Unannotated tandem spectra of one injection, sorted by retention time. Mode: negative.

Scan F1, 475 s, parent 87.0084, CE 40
mass:
50.755; 51.040; 51.587; 58.241; 58.350; 59.013; 87.008
INTENSITY:
5; 5; 5; 5; 5; 5; 100

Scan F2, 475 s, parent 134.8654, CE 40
mass:
65.014; 65.998; 78.958; 92.025; 96.970; 134.866
INTENSITY:
3; 2; 2; 1; 2; 100

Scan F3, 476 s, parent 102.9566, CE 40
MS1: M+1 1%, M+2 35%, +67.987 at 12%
mass:
59.013; 72.938; 74.962; 75.008; 92.082
INTENSITY:
100; 4; 6; 5; 7

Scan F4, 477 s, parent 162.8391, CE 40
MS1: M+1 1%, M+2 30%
mass:
62.996; 118.993; 162.839
INTENSITY:
2; 21; 100

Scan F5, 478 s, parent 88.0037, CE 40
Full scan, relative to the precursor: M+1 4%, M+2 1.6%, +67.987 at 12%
mass:
59.013; 60.992; 62.051; 88.004
INTENSITY:
4; 100; 4; 50

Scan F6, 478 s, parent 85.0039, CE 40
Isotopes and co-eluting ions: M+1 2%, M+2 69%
mass:
57.993; 69.034; 70.018; 85.004
INTENSITY:
6; 1; 1; 100

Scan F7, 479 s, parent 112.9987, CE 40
mass:
68.995; 84.990
INTENSITY:
100; 1

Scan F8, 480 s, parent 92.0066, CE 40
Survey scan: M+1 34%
mass:
61.470; 65.014; 72.676; 75.333; 85.552; 86.736
INTENSITY:
2; 100; 2; 2; 2; 2

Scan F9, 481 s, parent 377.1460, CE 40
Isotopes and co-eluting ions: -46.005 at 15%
mass:
92.081; 92.087; 123.657
INTENSITY:
79; 100; 55

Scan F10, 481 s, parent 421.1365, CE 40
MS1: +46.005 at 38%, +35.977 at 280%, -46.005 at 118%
mass:
73.970; 75.874; 92.083; 246.923; 391.725; 392.036
INTENSITY:
23; 22; 100; 27; 25; 27

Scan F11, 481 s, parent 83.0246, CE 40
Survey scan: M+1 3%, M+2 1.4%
mass:
68.001; 83.025
INTENSITY:
1; 100

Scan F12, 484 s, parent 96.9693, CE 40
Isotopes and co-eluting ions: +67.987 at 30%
mass:
78.959; 96.969
INTENSITY:
100; 15

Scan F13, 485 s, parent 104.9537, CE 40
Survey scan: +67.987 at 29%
mass:
69.898; 78.787; 92.085; 98.422
INTENSITY:
54; 52; 100; 49

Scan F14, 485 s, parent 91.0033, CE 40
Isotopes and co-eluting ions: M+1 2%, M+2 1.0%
mass:
51.967; 53.594; 60.369; 65.037; 65.169; 66.391
INTENSITY:
87; 100; 95; 99; 94; 83

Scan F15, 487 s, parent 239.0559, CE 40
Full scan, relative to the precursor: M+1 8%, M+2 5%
mass:
59.013; 62.919; 77.983; 91.040; 102.957; 127.077; 158.926; 239.059
INTENSITY:
86; 68; 63; 69; 79; 75; 100; 77

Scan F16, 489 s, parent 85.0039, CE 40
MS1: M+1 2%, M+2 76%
mass:
57.993; 66.941; 76.106; 85.004
INTENSITY:
9; 1; 1; 100

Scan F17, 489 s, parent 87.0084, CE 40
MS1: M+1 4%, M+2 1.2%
mass:
66.423; 66.434; 70.405; 87.008
INTENSITY:
5; 5; 4; 100

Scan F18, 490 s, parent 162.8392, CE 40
mass:
75.027; 118.992; 162.839
INTENSITY:
100; 5; 19

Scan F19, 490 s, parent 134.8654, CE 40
mass:
86.897; 86.978; 87.958; 92.026; 103.083; 107.025; 134.866
INTENSITY:
2; 2; 2; 2; 2; 2; 100

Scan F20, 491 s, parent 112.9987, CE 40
mass:
68.995; 84.990
INTENSITY:
100; 2

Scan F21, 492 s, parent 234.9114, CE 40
mass:
63.962; 71.991; 79.957; 92.017; 92.082; 110.001; 127.996; 137.000; 138.930; 141.142; 166.938; 167.047; 192.065
INTENSITY:
86; 100; 77; 68; 69; 63; 57; 55; 93; 52; 67; 58; 56

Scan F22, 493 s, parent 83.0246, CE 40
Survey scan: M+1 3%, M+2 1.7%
mass:
68.001; 83.025
INTENSITY:
1; 100

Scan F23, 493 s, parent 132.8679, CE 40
mass:
58.563; 63.570; 78.959; 96.969; 132.868
INTENSITY:
1; 2; 2; 8; 100

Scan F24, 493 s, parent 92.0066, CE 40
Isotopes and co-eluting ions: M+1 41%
mass:
54.120; 65.014; 68.845; 71.201; 75.273
INTENSITY:
2; 100; 2; 2; 2

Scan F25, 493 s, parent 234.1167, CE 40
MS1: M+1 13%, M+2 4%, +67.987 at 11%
mass:
63.962; 80.965; 81.953; 92.025; 92.081; 118.884; 138.930; 151.076
INTENSITY:
100; 64; 70; 70; 62; 64; 87; 68

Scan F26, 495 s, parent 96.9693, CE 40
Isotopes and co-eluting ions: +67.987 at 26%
mass:
78.959; 96.969
INTENSITY:
100; 17

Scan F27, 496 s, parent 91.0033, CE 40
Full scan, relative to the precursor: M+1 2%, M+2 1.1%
mass:
52.957; 65.194
INTENSITY:
100; 98

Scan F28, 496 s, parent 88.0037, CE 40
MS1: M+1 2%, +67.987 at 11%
mass:
60.992; 62.949; 88.004
INTENSITY:
100; 6; 58

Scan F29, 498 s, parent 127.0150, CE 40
mass:
82.950; 82.989; 91.864; 92.084; 95.893; 101.095; 127.015
INTENSITY:
24; 27; 23; 38; 28; 23; 100

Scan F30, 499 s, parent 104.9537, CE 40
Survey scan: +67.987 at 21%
mass:
69.020; 72.880; 76.958; 77.043
INTENSITY:
59; 62; 100; 64

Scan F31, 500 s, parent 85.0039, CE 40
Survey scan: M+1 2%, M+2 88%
mass:
57.993; 85.004
INTENSITY:
6; 100

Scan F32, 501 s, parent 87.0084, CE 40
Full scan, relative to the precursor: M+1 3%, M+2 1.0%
mass:
67.717; 69.935; 73.065; 76.133; 87.008
INTENSITY:
6; 6; 5; 6; 100

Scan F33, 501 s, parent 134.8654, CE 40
mass:
75.339; 92.084; 105.727; 134.865
INTENSITY:
2; 5; 2; 100

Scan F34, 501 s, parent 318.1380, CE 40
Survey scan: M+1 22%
mass:
52.184; 57.327; 72.279; 73.729; 74.673; 92.085; 178.301; 182.944; 199.824; 247.337
INTENSITY:
36; 38; 38; 38; 36; 100; 40; 43; 44; 40

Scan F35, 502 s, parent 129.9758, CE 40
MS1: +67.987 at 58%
mass:
61.988; 81.886; 101.887
INTENSITY:
100; 4; 3

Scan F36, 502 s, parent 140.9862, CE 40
mass:
72.993; 82.962; 83.024; 88.071; 92.083; 103.100; 111.072
INTENSITY:
84; 60; 66; 45; 100; 53; 46

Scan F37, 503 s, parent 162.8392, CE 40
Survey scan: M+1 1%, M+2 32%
mass:
75.027; 92.086; 118.993; 121.052; 162.839
INTENSITY:
15; 3; 31; 4; 100

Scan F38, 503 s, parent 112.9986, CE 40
mass:
68.995; 84.990
INTENSITY:
100; 2

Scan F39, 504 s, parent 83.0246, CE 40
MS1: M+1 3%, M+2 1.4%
mass:
56.025; 66.958; 68.001; 83.025
INTENSITY:
1; 1; 1; 100

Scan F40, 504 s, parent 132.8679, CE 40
mass:
50.905; 71.013; 71.948; 96.969; 132.868
INTENSITY:
2; 4; 2; 11; 100

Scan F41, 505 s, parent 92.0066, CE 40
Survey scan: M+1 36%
mass:
65.014
INTENSITY:
100

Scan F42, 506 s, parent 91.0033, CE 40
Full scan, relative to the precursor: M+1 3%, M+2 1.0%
mass:
63.286; 65.014; 69.513; 73.531
INTENSITY:
68; 100; 70; 61

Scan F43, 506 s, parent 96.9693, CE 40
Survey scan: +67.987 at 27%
mass:
78.958; 96.969
INTENSITY:
100; 18

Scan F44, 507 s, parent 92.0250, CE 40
mass:
52.305; 64.935; 65.014; 66.199; 71.866; 92.025
INTENSITY:
2; 2; 100; 2; 2; 34

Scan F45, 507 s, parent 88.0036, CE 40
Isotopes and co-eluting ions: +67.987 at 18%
mass:
60.992; 88.004
INTENSITY:
100; 58

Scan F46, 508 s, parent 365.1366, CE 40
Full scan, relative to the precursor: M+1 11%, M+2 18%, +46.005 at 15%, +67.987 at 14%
mass:
92.083; 111.043; 251.714; 269.930
INTENSITY:
100; 63; 57; 57

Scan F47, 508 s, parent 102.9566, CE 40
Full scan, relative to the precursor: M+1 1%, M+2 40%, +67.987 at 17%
mass:
59.013; 61.988; 74.962; 75.009
INTENSITY:
100; 4; 21; 5

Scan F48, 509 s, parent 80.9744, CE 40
mass:
52.507; 60.885; 67.711
INTENSITY:
100; 94; 97

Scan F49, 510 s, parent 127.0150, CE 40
mass:
62.029; 82.946; 82.983; 92.082
INTENSITY:
54; 100; 68; 87

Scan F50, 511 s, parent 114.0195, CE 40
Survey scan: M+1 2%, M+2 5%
mass:
68.995; 69.998; 70.029; 71.013; 72.008; 114.020
INTENSITY:
100; 4; 1; 13; 3; 3

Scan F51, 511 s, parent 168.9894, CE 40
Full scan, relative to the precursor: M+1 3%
mass:
84.953; 92.082; 127.094; 128.148; 168.989
INTENSITY:
20; 21; 18; 19; 100

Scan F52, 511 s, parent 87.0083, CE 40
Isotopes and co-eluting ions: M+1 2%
mass:
75.311; 87.008
INTENSITY:
6; 100

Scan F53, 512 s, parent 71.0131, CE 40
mass:
61.115; 71.013
INTENSITY:
16; 100

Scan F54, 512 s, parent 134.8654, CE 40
mass:
92.083; 96.969; 102.068; 134.866
INTENSITY:
2; 2; 2; 100

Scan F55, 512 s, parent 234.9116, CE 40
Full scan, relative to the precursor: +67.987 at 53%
mass:
71.013; 92.085; 117.008; 138.930; 140.982; 166.925
INTENSITY:
100; 29; 39; 90; 19; 29

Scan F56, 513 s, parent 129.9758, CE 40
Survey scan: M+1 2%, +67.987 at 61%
mass:
61.988; 71.991
INTENSITY:
100; 2

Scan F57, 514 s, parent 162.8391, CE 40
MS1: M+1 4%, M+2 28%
mass:
75.027; 92.085; 118.993; 162.839
INTENSITY:
9; 5; 36; 100

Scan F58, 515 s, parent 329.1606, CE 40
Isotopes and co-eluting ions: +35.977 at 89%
mass:
74.725; 92.084; 125.726; 233.986; 242.533; 289.346
INTENSITY:
22; 100; 18; 19; 22; 19

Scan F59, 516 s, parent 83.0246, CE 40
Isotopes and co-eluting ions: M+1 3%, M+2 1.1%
mass:
66.009; 68.001; 80.953; 83.025
INTENSITY:
1; 3; 1; 100

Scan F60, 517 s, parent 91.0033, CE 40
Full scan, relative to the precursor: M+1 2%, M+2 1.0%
mass:
63.001; 63.309; 66.435; 67.228
INTENSITY:
100; 76; 78; 78

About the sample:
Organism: Canis lupus familiaris
MS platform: Thermo Q Exactive Orbitrap
Study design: Serum metabolomes of diabetic dogs were compared with breed-matched healthy control dogs to test whether they resemble human type 1 diabetes. Untargeted LC-MS was run in positive and negative ion modes.
Preparation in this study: Serum (100 µL) precipitated with 8:1:1 acetonitrile:methanol:acetone, dried, reconstituted in 0.1% formic acid; reversed-phase C18-PFP UHPLC, Q Exactive Orbitrap, positive and negative ESI separate injections.
Run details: material: serum; chromatography: Reversed phase; ACE Excel 2 C18-PFP (100 x 2.1mm, 2um)
Dataset: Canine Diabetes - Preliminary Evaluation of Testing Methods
